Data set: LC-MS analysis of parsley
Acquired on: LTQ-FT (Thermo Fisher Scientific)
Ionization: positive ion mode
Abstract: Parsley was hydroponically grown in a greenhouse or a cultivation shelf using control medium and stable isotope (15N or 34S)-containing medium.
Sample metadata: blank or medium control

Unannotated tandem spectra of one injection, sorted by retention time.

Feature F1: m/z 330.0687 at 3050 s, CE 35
101.9901 3
106.0577 5
289.1478 11
311.3224 12
312.3652 100

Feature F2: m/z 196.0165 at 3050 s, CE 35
124.1480 5
133.0285 6
138.0009 100
139.0292 15
148.8818 5
150.1288 4
152.0779 11
153.1952 5
154.9294 92
167.9854 3
172.9218 9
177.0580 15
178.1521 14
184.2014 11

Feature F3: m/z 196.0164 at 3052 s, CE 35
89.0202 5
112.9973 3
123.9707 6
133.0419 4
138.0244 99
138.9968 12
151.0251 6
151.9693 6
153.0025 8
154.8520 100
167.9968 3
177.0600 6
178.1381 9

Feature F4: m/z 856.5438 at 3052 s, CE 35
288.8667 4
513.6952 5
572.3057 4
578.4494 7
709.1607 5
751.8010 5
790.4903 7
796.3150 4
798.4553 7
803.5992 8
809.9293 3
811.2100 7
839.4864 100
840.9067 3

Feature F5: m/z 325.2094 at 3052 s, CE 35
212.0980 3
268.1550 98
269.2597 100
307.2547 8

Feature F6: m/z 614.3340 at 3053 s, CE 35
213.0392 16
232.9273 5
295.0858 16
310.0359 7
313.2549 5
327.2664 7
330.1271 7
354.7925 8
413.4571 6
420.8821 7
432.8987 10
464.4061 38
483.8208 5
501.4371 7
502.7320 6
510.2822 8
516.8625 5
524.8648 8
529.8602 9
532.0437 6
547.3968 29
552.7165 8
564.5532 6
568.0612 23
569.5080 27
570.7849 8
572.1348 6
572.8789 7
573.5316 7
578.2229 6
579.5023 10
593.5628 8
595.2459 16
596.3824 100
597.5118 39
599.0838 6

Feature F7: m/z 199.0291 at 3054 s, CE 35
67.0018 5
69.0260 14
72.0588 7
79.0357 9
81.0131 13
82.9669 30
86.1162 4
93.0697 12
95.0732 15
96.0596 4
97.0708 28
98.0419 3
100.0521 11
107.0891 14
109.0757 4
110.9733 12
114.0930 8
121.0039 19
123.1344 4
125.0978 7
128.1246 9
135.1041 4
139.0167 3
157.0322 3
157.9344 100
163.0811 3
171.1105 4
180.1618 7
181.1641 10

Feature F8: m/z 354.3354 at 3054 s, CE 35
308.0812 5
313.0429 5
324.0969 4
336.2552 100
337.3311 19

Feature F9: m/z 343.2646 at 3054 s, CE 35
301.7554 5
307.2609 6
325.3525 100

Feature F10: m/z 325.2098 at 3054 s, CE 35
212.1250 4
268.1424 86
269.1892 100
307.3083 11

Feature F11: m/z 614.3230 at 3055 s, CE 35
221.0860 14
229.2437 4
236.9355 6
242.8161 4
269.0672 5
302.0531 9
315.0085 8
325.3069 9
335.3650 7
351.9711 13
358.3998 14
360.2826 8
409.2434 4
410.0198 8
416.0895 4
419.0907 15
435.0428 10
438.1002 10
462.3843 4
492.4160 5
501.6934 8
511.3871 6
521.0534 9
535.5909 10
542.6783 7
553.6907 8
568.3893 7
569.8757 7
575.0096 10
578.0120 12
583.0206 10
589.8026 8
595.7354 100
596.4340 76
597.4775 30
604.7749 37

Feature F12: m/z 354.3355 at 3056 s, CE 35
326.3935 100
336.3112 32
337.2181 5

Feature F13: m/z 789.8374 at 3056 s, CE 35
252.9436 21
323.0671 7
521.4691 48
641.5040 26
646.8951 73
701.7610 67
729.8698 13
731.9151 77
733.4288 15
742.0341 24
744.8569 14
751.9918 27
753.6539 50
769.6570 82
771.5645 31
772.2424 100
779.5380 27

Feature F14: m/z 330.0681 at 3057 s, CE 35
101.9939 70
106.0825 80
158.0550 7
159.0703 8
174.0838 10
175.0934 10
183.2197 20
185.1011 11
187.1884 11
191.0647 5
212.2479 5
214.2249 7
217.1833 7
225.1022 5
229.1622 8
237.9496 5
249.2361 7
251.1035 7
252.0732 11
253.2753 10
253.9955 24
255.0536 6
256.1912 5
266.9568 9
269.8725 11
270.9264 17
272.9689 10
284.3123 9
286.3319 85
287.3351 46
289.1415 64
297.1487 11
302.1777 5
307.1901 15
309.2385 10
311.3073 100

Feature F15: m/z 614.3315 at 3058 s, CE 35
236.9050 9
287.2161 8
316.2626 10
335.1874 7
345.8763 12
347.3722 4
369.3925 5
371.3144 7
372.7197 16
391.1669 8
404.2427 10
411.7399 5
470.1417 5
497.1851 5
499.4223 20
505.1179 8
509.4683 14
512.0850 13
518.3612 8
519.0911 4
521.1475 6
525.6220 5
528.6804 10
531.8172 7
543.5606 21
549.8698 7
567.6429 9
568.7787 9
575.8798 10
577.6701 5
578.5276 6
590.7438 9
595.5690 69
596.4962 100
597.3286 38
605.6680 21

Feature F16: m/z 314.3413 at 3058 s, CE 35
273.1491 7
296.3572 100
297.2195 5

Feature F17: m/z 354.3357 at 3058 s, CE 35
326.3557 100
336.2896 30
337.2960 4

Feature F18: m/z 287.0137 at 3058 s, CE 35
171.1918 6
175.1766 3
225.2682 4
227.1407 3
242.1080 3
245.0185 7
246.0753 61
250.1522 3
255.1416 5
257.0124 6
258.3187 7
268.3263 100
269.2121 55
271.0296 3

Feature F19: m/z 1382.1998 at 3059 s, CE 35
1363.3602 100

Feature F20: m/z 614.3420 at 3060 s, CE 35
272.1107 5
315.0591 5
315.9590 5
335.3866 13
344.8643 3
351.0988 4
360.0812 6
369.3919 9
392.0167 9
427.4979 7
430.9804 11
445.5055 6
479.1944 5
484.3774 3
498.9858 15
506.8046 3
507.4658 8
518.0012 17
521.6406 14
525.3727 12
555.4376 5
558.9432 26
566.1386 18
567.8666 28
568.7462 25
569.6880 8
572.8749 44
578.3062 25
589.3525 14
592.0027 21
596.1711 100
597.2938 51
598.9418 15
604.6431 8

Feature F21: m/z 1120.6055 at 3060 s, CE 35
678.1831 14
878.9846 66
890.3932 74
990.0183 100
1078.4509 34
1101.7778 88

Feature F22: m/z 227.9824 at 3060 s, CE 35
167.9962 3
184.0622 5
186.9368 100
200.1758 4
208.1157 5
210.1757 12

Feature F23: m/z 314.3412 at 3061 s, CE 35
111.0993 5
138.0505 9
145.0886 5
157.0282 5
164.0419 5
175.9768 12
179.1802 6
183.1764 9
186.9864 6
188.1447 7
196.1655 6
217.0359 14
227.0382 18
228.1248 19
229.0020 5
236.2982 5
241.1106 13
250.2948 9
254.2904 23
255.2905 8
259.2812 5
268.1988 31
269.2388 14
270.2185 6
271.2103 5
272.9773 100
273.7508 5
276.9210 12
278.3022 6
278.9320 8
282.1078 13
291.2315 10
293.9738 5
305.1614 10
305.8022 7
309.9140 8

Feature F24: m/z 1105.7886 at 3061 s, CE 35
389.7908 25
796.0703 10
938.9709 28
1033.5540 81
1061.3606 32
1063.4779 100
1090.6316 11

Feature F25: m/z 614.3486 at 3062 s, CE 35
198.9579 15
258.1393 3
287.2597 3
288.1561 8
309.1348 6
358.3816 7
373.4586 4
383.1837 4
433.0243 21
447.3363 14
458.1105 14
464.4957 16
480.5028 9
486.0858 11
491.7651 10
495.4492 4
509.3919 9
517.8362 7
539.5185 4
543.3831 6
544.7556 9
549.3317 3
553.5151 5
560.5691 8
567.7943 28
569.0432 6
570.1013 12
570.7826 18
572.7212 12
577.4828 4
579.4583 11
587.1614 4
595.8373 56
596.4656 100
597.4030 17
600.1408 7

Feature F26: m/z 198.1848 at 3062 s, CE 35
66.9941 13
69.0215 53
71.0961 10
72.0242 13
79.0521 23
81.0007 66
81.9288 3
82.9543 100
84.0912 7
85.0625 5
86.0204 21
91.0216 5
93.0352 44
95.0061 43
97.0412 96
100.1123 35
104.8708 17
105.9805 6
106.9650 56
109.0590 17
110.0258 5
110.9948 37
114.1354 36
119.0467 5
120.0055 4
121.0770 45
123.0975 12
124.0488 7
125.0617 22
128.1283 31
135.0484 15
139.0328 7
142.0209 13
156.9310 40
180.0354 37
181.0609 11

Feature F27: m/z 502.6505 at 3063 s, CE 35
154.1519 8
252.3035 5
281.0085 3
294.0176 7
297.6792 3
309.2049 3
326.0330 5
360.2380 8
381.4450 4
394.9332 5
403.3886 5
406.8943 8
411.2484 25
421.0215 8
430.7961 4
439.4538 5
444.3937 15
459.3312 11
461.1069 24
462.1631 5
466.9124 5
471.3384 21
474.1672 10
484.3071 100
485.2737 97
487.3396 13
499.3270 11
500.9684 4

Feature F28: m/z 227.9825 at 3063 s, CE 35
186.8883 100
210.1524 8

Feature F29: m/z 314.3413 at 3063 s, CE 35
268.2276 5
273.1822 4
286.3466 45
296.3665 100

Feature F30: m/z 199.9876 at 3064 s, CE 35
158.8707 100

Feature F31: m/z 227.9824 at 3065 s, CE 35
186.8558 100
210.1166 11
210.9735 3

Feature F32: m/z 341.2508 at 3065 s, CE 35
121.1085 5
247.1393 4
313.2678 8
323.2613 100

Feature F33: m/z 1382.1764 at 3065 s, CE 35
1248.8386 69
1359.0299 100
1367.1356 84

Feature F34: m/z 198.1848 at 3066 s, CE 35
67.0406 13
69.0467 51
71.0088 10
72.0917 24
74.0427 5
79.0463 30
81.0932 42
82.9452 100
85.0477 15
85.9800 15
92.9452 49
95.0723 45
97.0706 100
100.0106 41
105.9928 14
107.0414 71
109.0894 11
110.0633 7
111.0505 38
114.0687 31
120.0317 4
121.0626 43
122.8914 8
124.1042 11
125.0483 26
135.0022 14
138.1769 7
139.0842 10
142.0535 13
153.9936 8
156.0182 22
156.9695 79
163.1798 18
170.0389 9
180.1064 36
180.9774 11

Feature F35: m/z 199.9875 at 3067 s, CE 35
158.9466 100

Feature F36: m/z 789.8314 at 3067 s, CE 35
235.2078 19
314.3389 70
322.8004 11
372.9734 15
622.5050 14
642.5716 24
657.3456 8
690.1666 9
706.4158 12
717.0267 59
743.1774 49
747.7085 20
751.1386 32
752.9554 12
754.1168 57
759.8657 8
761.7880 12
762.7393 7
764.8755 10
769.9175 18
771.0015 39
771.7549 100
772.4002 54
779.6473 13
780.6707 23

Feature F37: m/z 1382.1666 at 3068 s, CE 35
1031.9808 73
1358.3837 100

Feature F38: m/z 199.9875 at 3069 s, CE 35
158.8754 100

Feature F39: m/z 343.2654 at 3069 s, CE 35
282.2867 3
302.0691 4
314.3897 71
325.3456 100

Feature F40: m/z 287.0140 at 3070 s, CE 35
163.0759 3
171.0337 8
225.1400 8
226.7463 4
241.2676 4
244.3088 5
245.9269 69
255.0614 4
258.2115 8
268.3271 100
269.2356 47
